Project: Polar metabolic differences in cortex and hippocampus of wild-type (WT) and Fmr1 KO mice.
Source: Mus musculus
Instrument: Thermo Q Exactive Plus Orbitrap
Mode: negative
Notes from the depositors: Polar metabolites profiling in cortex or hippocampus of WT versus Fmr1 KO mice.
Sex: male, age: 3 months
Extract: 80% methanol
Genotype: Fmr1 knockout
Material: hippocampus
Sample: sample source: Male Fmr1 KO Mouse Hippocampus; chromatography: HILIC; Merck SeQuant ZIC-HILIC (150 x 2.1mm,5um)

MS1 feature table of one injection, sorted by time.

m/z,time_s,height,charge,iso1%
378.745,87,2.3e5,-,-
446.331,87,2.2e5,-,-
432.755,87,2.1e5,2,59
87.394,87,2.1e5,-,-
905.623,87,2.1e5,-,-
84.503,87,1.9e5,-,-
871.535,87,1.9e5,-,-
852.579,87,1.7e5,-,-
381.374,87,1.6e5,-,-
933.536,87,1.5e5,-,-
92.950,87,1.5e5,-,-
90.060,87,1.4e5,-,-
355.322,87,1.4e5,-,-
98.619,87,1.4e5,-,-
366.374,87,1.3e5,-,-
732.483,87,1.2e5,-,-
464.746,87,1.2e5,-,-
391.753,87,1.2e5,-,-
843.540,87,1.1e5,-,-
440.247,87,1.0e5,-,-
493.499,87,9.7e4,-,-
414.745,87,9.4e4,-,-
431.748,87,8.9e4,-,-
469.309,87,7.1e4,-,-
585.329,87,3.4e5,-,-
438.745,87,1.9e5,-,-
325.311,87,1.8e5,-,-
417.240,87,1.7e5,-,-
406.776,87,1.6e5,-,-
417.210,87,1.6e5,-,-
359.154,87,1.5e5,-,-
410.767,87,1.5e5,-,-
577.233,87,1.4e5,1,48
423.421,87,1.3e5,-,-
501.235,87,1.3e5,-,-
461.250,87,1.3e5,-,-
353.343,87,1.3e5,-,-
391.226,87,1.0e5,-,-
395.389,87,9.5e4,-,-
698.404,87,9.0e4,-,-
479.483,87,9.0e4,-,-
338.209,87,8.9e4,-,-
365.737,87,8.9e4,-,-
451.283,87,8.1e4,-,-
605.376,87,7.4e4,-,-
443.247,88,6.9e5,1,32
418.266,88,5.1e5,-,-
307.195,88,4.8e5,-,-
380.756,88,3.6e5,2,37
480.742,88,3.3e5,-,-
165.040,88,3.0e5,-,-
177.055,88,2.9e5,-,-
690.399,88,2.5e5,-,-
390.745,88,2.1e5,2,59
755.920,88,2.0e5,-,-
411.733,88,1.5e5,-,-
426.341,88,1.5e5,-,-
303.657,88,1.2e5,-,-
164.079,88,1.2e5,-,-
91.021,88,1.1e5,-,-
313.079,88,1.1e5,-,-
84.614,88,9.0e4,-,-
362.714,88,4.2e5,2,52
589.365,88,3.7e5,1,25
563.281,88,3.7e5,-,-
499.270,88,3.2e5,-,-
419.257,88,2.5e5,1,29
467.735,88,2.5e5,-,-
433.215,88,2.4e5,-,-
423.222,88,1.8e5,-,-
478.499,88,1.4e5,-,-
409.405,88,1.3e5,-,-
459.231,88,1.3e5,-,-
285.222,88,1.3e5,-,-
450.256,88,1.1e5,-,-
433.272,88,1.0e5,-,-
422.437,88,9.9e4,-,-
622.336,88,9.1e4,-,-
321.210,89,6.9e5,-,-
294.651,89,6.1e5,-,-
370.278,89,5.5e5,-,-
965.517,89,5.1e5,-,-
690.904,89,5.1e5,-,-
496.234,89,4.3e5,2,49
733.905,89,3.6e5,2,80
489.244,89,2.6e5,2,64
758.417,89,2.5e5,-,-
840.569,89,2.2e5,-,-
887.609,89,1.4e5,-,-
476.218,89,1.2e5,-,-
367.231,89,9.4e4,-,-
513.236,90,7.5e5,1,32
515.265,90,4.6e5,1,27
450.185,90,3.8e5,-,-
337.205,90,3.4e5,-,-
283.243,90,2.8e5,-,-
689.897,90,2.6e5,-,-
519.273,90,2.2e5,-,-
283.290,90,1.8e5,-,-
447.719,90,1.8e5,-,-
475.698,90,1.7e5,2,61
328.184,90,1.7e5,-,-
499.723,90,1.7e5,-,-
367.358,90,1.7e5,-,-
636.351,90,1.6e5,-,-
529.245,90,1.4e5,-,-
470.254,90,1.4e5,-,-
379.247,90,1.2e5,-,-
478.199,90,1.2e5,-,-
342.199,90,1.0e5,-,-
381.337,90,1.0e5,-,-
327.290,90,9.6e4,-,-
695.342,90,8.9e4,-,-
650.368,90,8.7e4,-,-
437.222,90,8.5e4,-,-
412.233,90,7.1e4,-,-
790.552,91,4.8e5,-,-
563.783,91,4.1e5,-,-
407.257,91,3.8e5,1,29
85.827,91,3.1e5,-,-
388.158,91,2.7e5,-,-
720.898,91,2.2e5,-,-
81.658,91,1.6e5,-,-
686.421,91,1.6e5,-,-
87.618,91,1.6e5,-,-
505.239,91,1.5e5,-,-
409.273,91,1.4e5,-,-
366.745,91,1.4e5,-,-
564.284,91,1.4e5,-,-
461.682,91,1.1e5,-,-
484.734,91,9.5e4,-,-
336.327,91,8.7e4,-,-
410.237,91,8.1e5,-,-
461.735,91,5.4e5,2,54
463.211,91,3.4e5,2,60
321.220,91,2.7e5,-,-
283.285,91,2.3e5,-,-
506.531,91,1.9e5,-,-
337.184,91,1.7e5,-,-
511.304,91,1.7e5,-,-
441.719,91,1.6e5,-,-
280.167,91,1.5e5,-,-
435.206,91,1.3e5,-,-
283.309,91,1.2e5,-,-
425.258,91,9.8e4,-,-
283.251,92,6.0e5,-,-
937.479,92,5.8e5,2,72
457.247,92,5.2e5,2,39
313.175,92,3.8e5,-,-
85.772,92,3.8e5,-,-
757.917,92,3.6e5,-,-
802.943,92,3.5e5,-,-
323.169,92,3.2e5,-,-
966.521,92,3.1e5,-,-
427.322,92,3.0e5,1,42
434.189,92,2.4e5,-,-
104.334,92,2.0e5,-,-
104.278,92,1.8e5,-,-
341.188,92,1.7e5,-,-
494.254,92,1.3e5,-,-
881.617,92,1.3e5,-,-
267.151,92,8.5e4,-,-
483.227,93,7.1e5,2,61
608.321,93,5.1e5,1,35
590.311,93,3.0e5,1,57
296.295,93,2.8e5,-,-
499.221,93,2.4e5,-,-
640.400,93,1.9e5,-,-
691.908,93,1.8e5,-,-
381.231,93,1.7e5,-,-
341.270,93,1.6e5,-,-
437.267,93,1.5e5,-,-
626.330,93,1.3e5,-,-
507.272,93,1.2e5,-,-
414.173,93,1.0e5,-,-
321.244,93,9.5e4,-,-
339.290,93,7.2e4,-,-
509.289,94,8.1e5,1,29
109.039,94,7.7e5,-,-
101.997,94,7.6e5,-,-
309.174,94,5.8e5,-,-
952.499,94,5.4e5,2,124
282.281,94,1.9e5,-,-
168.081,94,1.7e5,-,-
408.286,94,1.6e5,-,-
342.247,94,1.5e5,-,-
367.215,94,1.5e5,-,-
112.984,94,1.4e5,-,-
305.248,94,1.2e5,-,-
395.247,94,1.2e5,-,-
309.280,94,1.1e5,-,-
279.163,94,7.8e5,-,-
557.300,94,7.0e5,-,-
513.738,94,4.6e5,-,-
697.357,94,2.8e5,-,-
314.168,94,2.2e5,-,-
480.239,94,2.0e5,-,-
258.241,94,2.0e5,-,-
625.654,94,1.9e5,-,-
268.265,94,1.5e5,-,-
